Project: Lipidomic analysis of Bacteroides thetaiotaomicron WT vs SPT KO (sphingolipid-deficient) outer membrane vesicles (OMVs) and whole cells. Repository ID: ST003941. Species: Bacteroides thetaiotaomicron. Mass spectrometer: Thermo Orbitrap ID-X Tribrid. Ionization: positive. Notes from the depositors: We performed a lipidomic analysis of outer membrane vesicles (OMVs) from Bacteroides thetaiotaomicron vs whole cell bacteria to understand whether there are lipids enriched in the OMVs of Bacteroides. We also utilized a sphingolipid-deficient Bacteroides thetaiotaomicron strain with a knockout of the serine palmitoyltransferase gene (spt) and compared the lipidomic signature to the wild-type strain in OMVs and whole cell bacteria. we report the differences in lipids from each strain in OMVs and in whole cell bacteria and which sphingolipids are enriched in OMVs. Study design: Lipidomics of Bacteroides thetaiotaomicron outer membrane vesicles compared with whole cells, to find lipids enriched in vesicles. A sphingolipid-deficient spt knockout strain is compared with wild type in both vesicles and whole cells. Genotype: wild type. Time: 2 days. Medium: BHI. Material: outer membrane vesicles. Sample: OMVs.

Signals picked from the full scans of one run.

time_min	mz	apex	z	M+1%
13.12	1048.687	5.4e4	-	-
13.13	547.827	5.3e4	-	-
13.14	232.928	1.5e5	-	-
13.14	927.835	1.1e5	1	67
13.14	511.856	9.1e4	-	-
13.14	761.761	6.4e4	-	-
13.14	625.827	6.0e4	-	-
13.14	518.860	5.8e4	-	-
13.14	596.829	5.2e4	-	-
13.15	637.306	1.1e5	-	-
13.15	682.463	9.2e4	-	-
13.15	510.855	6.7e4	-	-
13.15	591.818	6.2e4	-	-
13.15	254.910	5.6e4	-	-
13.15	534.859	5.5e4	-	-
13.15	922.880	8.8e4	1	72
13.15	774.761	6.2e4	-	-
13.15	622.801	5.8e4	-	-
13.16	938.711	7.9e4	-	-
13.16	468.926	6.9e4	-	-
13.16	926.727	6.2e4	-	-
13.16	458.275	5.3e4	-	-
13.17	718.277	5.4e4	-	-
13.17	663.770	5.4e4	-	-
13.17	693.773	5.3e4	-	-
13.17	672.804	6.4e4	-	-
13.17	509.885	5.8e4	-	-
13.17	532.830	5.4e4	-	-
13.18	918.729	5.9e4	-	-
13.18	770.773	5.6e4	-	-
13.18	512.416	5.2e4	-	-
13.19	289.925	6.2e4	-	-
13.19	758.776	5.8e4	-	-
13.19	570.823	6.2e4	-	-
13.19	674.953	5.7e4	-	-
13.19	676.789	5.3e4	-	-
13.21	1144.368	5.3e4	-	-
13.21	528.841	5.1e4	-	-
13.21	232.928	1.5e5	-	-
13.21	988.699	6.1e4	-	-
13.21	649.473	5.6e4	-	-
13.22	720.784	1.5e5	-	-
13.22	906.695	9.4e4	-	-
13.22	635.800	8.9e4	-	-
13.22	619.810	5.2e4	-	-
13.23	771.775	8.1e4	-	-
13.23	795.754	7.8e4	-	-
13.23	805.746	5.7e4	-	-
13.23	231.908	5.6e4	-	-
13.24	1208.331	1.1e5	-	-
13.24	496.421	6.9e4	-	-
13.24	604.817	7.3e4	-	-
13.24	537.395	6.3e4	-	-
13.24	634.798	5.2e4	-	-
13.25	646.780	2.2e5	-	-
13.25	757.757	7.5e4	-	-
13.25	960.896	6.8e4	-	-
13.25	427.282	5.8e4	-	-
13.25	792.747	5.3e4	-	-
13.25	832.744	5.1e4	-	-
13.26	673.782	6.0e4	-	-
13.26	663.991	5.4e4	-	-
13.27	573.829	8.8e4	-	-
13.27	648.972	6.5e4	-	-
13.27	570.458	6.3e4	-	-
13.28	373.910	9.1e4	-	-
13.28	755.770	5.5e4	-	-
13.28	665.796	9.4e4	-	-
13.28	781.768	5.4e4	-	-
13.28	814.771	5.3e4	-	-
13.29	302.938	3.4e5	-	-
13.29	860.734	6.2e4	-	-
13.29	777.768	5.8e4	-	-
13.29	693.774	5.4e4	-	-
13.29	669.796	5.3e4	-	-
13.30	954.854	8.5e4	-	-
13.30	829.749	5.3e4	-	-
13.31	948.896	9.5e4	1	76
13.31	750.738	5.8e4	-	-
13.31	826.740	5.5e4	-	-
13.31	758.753	5.1e4	-	-
13.32	953.851	1.3e5	-	-
13.32	792.746	5.9e4	-	-
13.32	374.880	5.5e4	-	-
13.32	686.439	5.1e4	-	-
13.32	980.700	5.4e4	-	-
13.33	544.853	1.6e5	-	-
13.33	942.854	7.4e4	-	-
13.33	480.887	6.8e4	-	-
13.33	733.783	5.3e4	-	-
13.33	619.811	5.3e4	-	-
13.34	936.895	9.0e4	-	-
13.34	539.838	7.8e4	-	-
13.34	514.844	7.3e4	-	-
13.34	839.740	6.6e4	-	-
13.34	579.843	6.5e4	-	-
13.34	974.683	5.7e4	-	-
13.34	504.842	6.6e4	-	-
13.34	687.798	5.4e4	-	-
13.35	317.324	3.7e5	-	-
13.35	587.819	5.6e4	-	-
13.35	824.743	5.0e4	-	-
13.35	901.733	5.0e4	-	-
13.35	386.923	2.7e5	-	-
13.35	598.825	1.9e5	-	-
13.35	232.928	1.8e5	-	-
13.35	760.799	1.1e5	-	-
13.35	798.763	6.7e4	-	-
13.35	627.799	6.0e4	-	-
13.35	262.923	5.7e4	-	-
13.35	546.814	5.4e4	-	-
13.36	764.770	6.0e4	-	-
13.36	375.882	5.9e4	-	-
13.36	832.743	5.5e4	-	-
13.36	571.856	5.0e4	-	-
13.37	795.754	7.0e4	-	-
13.37	689.769	5.9e4	-	-
13.37	842.748	5.6e4	-	-
13.37	796.770	1.2e5	-	-
13.37	293.175	8.5e4	-	-
13.37	695.786	7.3e4	-	-
13.37	702.785	6.6e4	-	-
13.37	937.899	6.6e4	-	-
13.37	892.735	6.4e4	-	-
13.37	656.798	6.2e4	-	-
13.37	587.843	5.1e4	-	-
13.38	652.797	2.4e5	-	-
13.38	669.795	7.0e4	-	-
13.38	833.746	6.0e4	-	-
13.38	672.804	5.9e4	-	-
13.38	361.866	5.4e4	-	-
13.39	443.869	1.1e5	-	-
13.39	941.851	9.7e4	-	-
13.39	768.770	5.9e4	-	-
13.39	768.798	1.2e5	-	-
13.39	684.813	9.1e4	-	-
13.39	703.788	9.1e4	-	-
13.39	674.811	8.1e4	-	-
13.39	634.797	6.0e4	-	-
13.39	452.395	5.9e4	-	-
13.39	549.841	5.3e4	-	-
13.40	350.902	6.8e4	-	-
13.40	716.789	6.0e4	-	-
13.40	805.745	5.8e4	-	-
13.40	1136.656	5.4e4	-	-
13.41	232.928	2.1e5	-	-
13.41	522.897	1.3e5	-	-
13.41	706.827	1.1e5	-	-
13.41	348.869	8.2e4	-	-
13.41	607.800	7.6e4	-	-
13.41	687.798	7.0e4	-	-
13.41	521.852	6.5e4	-	-
13.41	420.912	5.7e4	-	-
13.41	332.892	3.2e5	-	-
13.41	454.867	2.5e5	-	-
13.41	714.826	8.5e4	-	-
13.41	673.782	6.3e4	-	-
13.42	829.748	7.9e4	-	-
13.42	468.390	7.2e4	-	-
13.43	1424.391	1.4e5	-	-
13.43	709.781	1.2e5	-	-
13.43	503.868	9.0e4	-	-
13.43	826.741	5.4e4	-	-
13.43	620.825	7.9e4	-	-
13.43	549.829	7.4e4	-	-
13.43	311.098	7.2e4	-	-
13.43	514.899	6.8e4	-	-
13.43	698.829	5.3e4	-	-
13.43	683.782	5.1e4	-	-
13.44	324.952	2.3e5	-	-
13.44	232.928	1.7e5	-	-
13.44	489.853	1.2e5	-	-
13.44	662.788	1.1e5	-	-
13.44	570.458	6.1e4	-	-
13.45	632.823	2.2e5	-	-
13.45	274.975	1.8e5	-	-
13.45	1425.392	1.6e5	1	109
13.45	728.783	1.6e5	-	-
13.45	666.812	1.4e5	-	-
13.45	552.837	1.1e5	-	-
13.45	606.824	1.0e5	-	-
13.45	560.830	8.9e4	-	-
13.45	647.811	8.7e4	-	-
13.45	505.840	7.2e4	-	-
13.45	820.747	7.0e4	-	-
13.45	450.873	1.6e5	-	-
13.45	884.739	1.5e5	-	-
13.45	430.872	1.2e5	-	-
13.45	926.728	7.8e4	-	-
13.45	310.238	6.5e4	-	-
13.45	741.770	6.2e4	-	-
13.45	1027.688	6.0e4	-	-
13.45	979.866	5.8e4	-	-
13.45	891.719	5.4e4	-	-
13.45	442.868	5.3e4	-	-
13.45	237.164	5.3e4	-	-
13.46	776.738	1.1e5	-	-
13.46	200.938	8.3e4	-	-
13.46	920.711	7.6e4	-	-
13.46	641.816	7.4e4	-	-
